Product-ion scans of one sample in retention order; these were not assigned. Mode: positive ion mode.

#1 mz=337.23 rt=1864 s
320.087: 562
319.127: 999
310.020: 189
308.988: 108
306.158: 95
301.234: 261
296.029: 202
294.993: 160
294.180: 167
292.966: 311
292.030: 88
291.041: 126
282.168: 93
281.143: 92
279.171: 157
278.241: 152
277.197: 118
265.135: 98
264.182: 87
255.088: 80
248.092: 96
210.933: 86

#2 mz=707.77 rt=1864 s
690.320: 491
689.098: 999
671.380: 396
663.290: 873
661.419: 400
648.974: 346
648.082: 373
639.214: 637
633.301: 394
590.898: 295
571.094: 316
563.362: 277
557.169: 271
548.209: 353
540.686: 294
534.335: 383
532.196: 457
451.336: 264
413.249: 399
402.006: 324
363.023: 289
357.250: 302

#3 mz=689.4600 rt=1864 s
672.259: 555
671.270: 999
661.376: 254
659.438: 319
650.667: 351
646.164: 593
645.380: 298
642.989: 350
642.475: 596
629.221: 237
626.990: 421
620.826: 998
595.102: 337
584.391: 239
552.890: 353
551.888: 353
551.248: 463
516.384: 312
406.206: 227
395.015: 418
367.054: 221
355.255: 265

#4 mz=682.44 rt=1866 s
664.433: 845
639.327: 532
638.394: 999
637.385: 332
636.231: 602
624.117: 220
623.325: 217
614.604: 361
570.239: 245
553.578: 234
529.551: 491
514.414: 256
512.226: 306
495.328: 242
479.195: 272
477.509: 244
459.469: 228
403.259: 240
378.130: 281
359.285: 226
332.049: 314
328.096: 263

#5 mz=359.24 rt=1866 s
359.238: 999
342.149: 369
341.180: 437
340.400: 92
332.301: 46
331.156: 144
328.086: 46
318.161: 59
317.113: 60
316.220: 122
315.225: 151
314.274: 118
313.107: 117
301.180: 43
300.155: 124
299.165: 61
296.063: 53
287.192: 59
275.272: 58
246.135: 48
213.195: 42
204.159: 39

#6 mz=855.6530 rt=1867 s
836.806: 303
790.943: 999
787.259: 374
786.414: 286
767.335: 303
765.658: 738
736.699: 674
732.303: 302
729.613: 462
728.757: 257
718.648: 261
715.965: 282
671.754: 269
669.559: 399
653.479: 267
600.731: 268
600.160: 336
532.389: 275
515.735: 257
475.124: 447
391.233: 254
268.323: 283

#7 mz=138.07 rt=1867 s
135.843: 52
120.990: 491
120.014: 143
111.016: 342
110.052: 525
109.113: 21
96.985: 999
95.956: 543
94.943: 216
93.000: 38
84.947: 48
83.048: 40
81.921: 57
79.967: 22
68.967: 31

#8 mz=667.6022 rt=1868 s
650.081: 376
649.361: 999
632.006: 191
631.381: 459
624.309: 163
623.791: 205
620.510: 281
610.004: 166
608.975: 304
600.189: 234
598.683: 203
591.369: 163
531.099: 300
530.486: 186
522.103: 261
521.334: 196
507.142: 233
498.196: 450
491.403: 192
464.046: 224
415.294: 167
379.208: 208

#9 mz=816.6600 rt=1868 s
800.541: 162
776.164: 303
774.617: 143
772.344: 511
771.062: 88
758.794: 301
758.222: 999
742.184: 110
734.878: 157
720.419: 157
666.171: 89
580.071: 85
570.947: 119
569.650: 75
562.083: 124
519.393: 110
513.159: 79
506.274: 70
496.480: 85
481.477: 259
458.792: 66
446.239: 83

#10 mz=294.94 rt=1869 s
278.174: 159
277.127: 546
276.183: 418
267.187: 109
266.210: 92
258.160: 67
254.143: 65
253.116: 69
252.051: 127
251.103: 132
250.123: 147
249.052: 113
248.088: 120
238.104: 59
237.200: 78
236.105: 89
235.046: 68
234.111: 65
232.186: 73
226.845: 999
224.130: 72
221.248: 56

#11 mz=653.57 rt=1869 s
636.140: 308
631.948: 224
625.401: 340
617.446: 220
609.306: 263
593.330: 393
591.483: 266
586.023: 178
585.028: 317
527.214: 374
522.150: 428
516.907: 310
507.274: 170
490.941: 410
479.261: 166
400.962: 181
389.081: 183
383.143: 999
359.946: 196
355.123: 220
293.138: 208
281.930: 209

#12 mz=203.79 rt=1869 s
189.033: 166
188.041: 318
187.028: 381
185.955: 999
185.062: 106
176.068: 452
174.970: 510
174.016: 197
167.880: 111
163.137: 236
162.024: 549
160.980: 306
160.018: 243
159.040: 97
158.073: 75
148.048: 141
147.038: 102
143.951: 96
135.153: 75
134.107: 159
125.896: 351
122.039: 141

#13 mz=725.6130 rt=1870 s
707.058: 56
697.431: 99
688.731: 59
683.559: 115
681.318: 297
680.042: 63
657.058: 115
609.617: 73
589.652: 80
550.281: 57
526.819: 71
493.665: 66
492.992: 59
473.389: 140
449.374: 166
448.757: 112
445.427: 55
431.040: 999
416.377: 56
373.296: 109
320.229: 73
217.101: 75

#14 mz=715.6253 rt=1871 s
698.498: 363
697.403: 999
687.622: 550
671.346: 550
668.896: 513
653.398: 284
647.706: 416
596.502: 521
595.652: 309
587.358: 284
584.541: 292
583.532: 270
555.596: 249
539.011: 287
484.277: 376
409.228: 414
407.325: 260
397.209: 355
396.173: 252
379.396: 559
378.267: 255
249.149: 308

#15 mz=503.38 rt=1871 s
487.147: 999
486.194: 330
485.269: 882
476.318: 181
472.576: 86
461.189: 133
460.375: 161
459.155: 172
457.051: 263
447.246: 86
445.270: 203
441.336: 247
435.260: 211
418.105: 112
415.023: 151
409.157: 135
385.047: 151
376.941: 99
357.220: 98
343.204: 85
207.243: 164
193.068: 212

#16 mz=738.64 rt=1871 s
721.498: 303
720.459: 317
695.479: 729
693.118: 999
692.095: 839
691.490: 251
653.056: 253
639.297: 260
572.331: 289
562.425: 286
555.581: 277
553.327: 305
513.896: 302
506.410: 324
474.331: 262
440.151: 330
432.230: 253
426.072: 291
419.137: 459
402.259: 253
389.039: 263
387.970: 264

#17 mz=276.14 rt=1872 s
261.176: 75
259.252: 222
258.117: 999
248.138: 291
244.094: 102
240.225: 81
234.027: 128
233.202: 156
231.998: 194
231.164: 86
230.189: 141
220.070: 145
218.094: 155
217.061: 124
216.069: 148
214.078: 78
206.127: 89
204.195: 66
202.130: 77
192.187: 65
191.068: 64
174.033: 63

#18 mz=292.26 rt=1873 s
275.130: 130
274.119: 236
265.130: 25
264.149: 58
262.101: 31
250.187: 48
249.164: 30
248.228: 39
247.131: 33
246.127: 49
233.984: 35
233.102: 28
232.069: 28
219.133: 999

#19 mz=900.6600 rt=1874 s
883.359: 215
882.030: 999
857.715: 225
854.348: 222
831.823: 238
814.496: 199
806.475: 276
796.313: 165
794.736: 201
779.820: 256
643.494: 307
592.711: 221
577.305: 267
516.718: 192
505.903: 197
505.284: 145
496.214: 183
472.472: 249
427.166: 295
398.325: 244
395.150: 218
353.311: 157

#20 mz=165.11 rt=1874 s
150.008: 27
147.983: 999
146.959: 125
138.153: 67
137.177: 241
135.948: 27
123.987: 869
122.974: 195
121.982: 96
109.042: 46
106.897: 31
103.092: 30
94.874: 25
82.923: 217
58.984: 60

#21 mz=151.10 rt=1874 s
142.165: 58
136.128: 71
134.031: 892
133.116: 345
130.081: 167
124.098: 121
122.991: 301
122.136: 79
119.087: 26
110.950: 352
109.959: 999
108.950: 604
107.904: 38
106.874: 114
94.927: 103
88.924: 67
82.908: 287
68.970: 138

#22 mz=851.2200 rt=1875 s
828.671: 279
814.953: 457
806.422: 318
804.766: 282
792.539: 340
782.862: 831
777.459: 305
749.115: 323
730.735: 408
726.338: 296
714.865: 999
664.139: 329
649.265: 274
484.052: 307
469.173: 513
458.076: 279
437.060: 305
422.139: 463
411.211: 401
405.060: 371
369.091: 410
355.012: 685

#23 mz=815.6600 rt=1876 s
799.102: 128
797.259: 129
773.783: 92
773.276: 557
769.841: 63
768.580: 92
759.179: 85
758.060: 55
757.360: 999
737.227: 61
725.200: 63
697.607: 95
641.959: 70
614.009: 86
502.015: 54
468.281: 76
465.103: 158
429.315: 53
426.849: 57
407.237: 68
366.984: 57
330.391: 80

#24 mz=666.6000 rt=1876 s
649.609: 479
648.323: 862
639.428: 554
637.455: 459
625.553: 752
623.194: 704
622.414: 546
621.138: 764
620.547: 387
619.932: 978
609.472: 999
608.609: 556
605.435: 421
604.739: 821
602.674: 378
598.864: 585
597.771: 400
550.331: 564
508.463: 384
507.284: 796
484.487: 532
345.274: 466

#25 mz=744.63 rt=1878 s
735.482: 255
726.562: 999
701.264: 278
699.661: 340
697.843: 338
676.040: 302
660.327: 208
642.215: 357
526.218: 337
493.021: 224
492.032: 206
489.408: 242
454.144: 218
432.240: 212
425.091: 267
405.180: 310
383.232: 235
369.400: 368
363.400: 248
361.889: 489
326.387: 284
316.919: 202

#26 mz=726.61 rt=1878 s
709.309: 302
708.208: 216
696.469: 124
684.080: 115
682.686: 138
679.949: 347
669.279: 122
666.470: 113
665.487: 89
658.336: 105
624.007: 97
600.181: 91
589.544: 145
527.427: 115
474.120: 259
473.435: 165
453.995: 95
432.080: 999
431.125: 631
368.301: 97
350.392: 125
220.214: 126

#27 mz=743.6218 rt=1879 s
727.459: 131
725.347: 999
715.422: 100
708.412: 113
701.268: 204
697.711: 153
696.964: 127
686.672: 265
684.342: 114
683.215: 151
678.844: 101
675.259: 136
655.245: 132
617.153: 104
606.955: 278
605.167: 126
586.163: 109
571.812: 155
570.168: 115
487.471: 158
398.117: 99
395.057: 372

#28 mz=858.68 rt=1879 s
830.477: 280
828.567: 438
819.884: 182
816.556: 999
815.279: 244
814.113: 389
811.177: 189
790.563: 494
773.836: 189
757.595: 165
726.425: 500
683.248: 221
567.577: 213
527.035: 253
525.452: 239
515.219: 170
509.323: 173
485.142: 210
421.150: 204
414.301: 178
403.167: 219
364.997: 177

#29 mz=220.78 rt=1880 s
205.160: 142
204.034: 643
203.052: 999
202.003: 732
193.081: 127
192.051: 186
190.955: 101
180.094: 66
179.033: 239
178.120: 267
176.997: 249
176.081: 129
175.001: 148
174.038: 104
165.134: 87
164.050: 113
163.060: 83
162.016: 167
161.066: 83
160.145: 70
151.040: 77
149.046: 61

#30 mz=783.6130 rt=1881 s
765.824: 621
765.127: 999
739.332: 469
738.243: 157
737.281: 132
736.716: 180
732.511: 176
729.008: 130
728.239: 217
726.484: 420
715.584: 128
676.942: 255
668.459: 629
666.615: 310
665.362: 548
647.224: 181
608.306: 215
599.416: 161
525.756: 133
482.145: 181
412.346: 135
249.260: 183

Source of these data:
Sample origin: Spheciospongia vesparium
MS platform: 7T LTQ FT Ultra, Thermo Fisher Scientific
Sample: setting: near-shore hard bottom reef; material: seawater dissolved organic matter extract; method: reverse phase LC, positive ESI, FT-ICR; treatment: inhalant reef water
Project: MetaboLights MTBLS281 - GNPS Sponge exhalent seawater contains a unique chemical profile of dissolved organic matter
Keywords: Coral reef sea water
